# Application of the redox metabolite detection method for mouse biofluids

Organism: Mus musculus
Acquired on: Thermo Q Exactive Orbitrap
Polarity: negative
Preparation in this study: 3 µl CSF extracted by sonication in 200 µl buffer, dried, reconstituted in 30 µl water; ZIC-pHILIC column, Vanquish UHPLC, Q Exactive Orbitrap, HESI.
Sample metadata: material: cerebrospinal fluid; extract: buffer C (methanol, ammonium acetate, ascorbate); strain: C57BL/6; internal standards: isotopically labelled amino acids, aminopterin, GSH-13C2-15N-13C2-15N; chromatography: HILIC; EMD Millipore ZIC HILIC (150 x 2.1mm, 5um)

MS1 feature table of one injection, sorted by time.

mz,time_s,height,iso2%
364.054,701,2.5e5,-
312.945,701,1.1e5,-
306.927,701,6.5e4,-
402.928,701,2.3e4,-
376.897,701,2.2e4,-
209.977,702,1.5e5,-
289.950,702,1.1e5,-
202.943,702,7.4e4,-
305.064,702,6.0e4,-
365.933,702,5.6e4,-
245.043,702,5.0e4,-
368.996,702,4.4e4,-
291.018,702,3.7e4,-
244.930,702,3.7e4,-
386.036,702,3.5e4,-
228.206,702,3.2e4,-
346.063,702,2.9e4,-
271.940,702,2.9e4,-
192.963,702,2.7e4,-
229.084,702,2.2e4,-
278.003,702,2.2e4,-
150.963,704,8.0e4,-
210.034,704,4.9e4,-
365.058,704,3.8e4,-
320.916,704,3.7e4,-
141.031,704,3.6e4,-
117.056,704,3.0e4,-
272.011,706,7.9e4,-
118.942,707,2.6e5,-
205.000,707,2.3e5,-
308.073,707,1.1e5,-
208.938,707,8.9e4,-
175.034,707,8.7e4,-
279.000,707,8.1e4,-
287.003,707,3.8e4,-
148.968,707,3.6e4,-
114.020,707,3.4e4,-
201.022,707,2.5e4,-
230.920,707,2.2e4,-
617.156,709,1.7e5,10
391.034,709,1.2e5,-
359.044,709,7.2e4,-
266.025,709,5.1e4,-
78.959,709,3.4e4,-
216.935,709,2.7e4,-
170.994,709,2.4e4,-
328.981,709,2.3e4,-
308.575,710,2.5e4,-
90.972,711,1.6e5,-
389.987,711,2.8e4,-
285.988,711,2.7e4,-
505.015,711,2.2e4,-
443.026,712,2.3e4,-
216.910,713,2.3e5,-
116.983,713,1.2e5,-
158.935,713,1.2e5,-
194.928,713,9.1e4,-
152.918,713,7.8e4,-
219.015,713,7.0e4,-
98.956,713,6.7e4,-
166.055,713,5.5e4,-
272.042,713,5.2e4,-
200.174,713,5.1e4,-
336.859,713,4.9e4,-
460.053,713,4.9e4,-
174.041,713,4.4e4,-
174.938,713,3.7e4,-
238.892,713,3.4e4,-
218.945,713,3.3e4,-
159.067,713,3.1e4,-
136.941,713,3.1e4,-
134.916,713,2.3e4,-
125.900,713,2.3e4,-
390.983,714,1.2e5,-
393.049,714,7.5e4,-
367.053,715,1.6e5,-
359.044,715,1.6e5,-
175.033,715,1.3e5,-
175.017,715,1.0e5,-
375.039,715,8.8e4,-
272.993,715,8.1e4,-
390.038,715,7.2e4,-
260.874,715,4.9e4,-
192.911,715,3.7e4,-
294.975,715,3.4e4,-
336.059,715,3.2e4,-
200.987,715,3.0e4,-
358.048,715,3.0e4,-
356.977,715,2.9e4,-
264.037,715,2.8e4,-
385.064,715,2.8e4,-
293.998,715,2.6e4,-
371.977,715,2.5e4,-
321.047,715,2.5e4,-
302.053,715,2.5e4,-
372.972,717,6.5e4,-
294.994,717,5.2e4,-
96.978,718,7.4e4,-
224.907,718,6.1e4,-
293.052,718,5.4e4,-
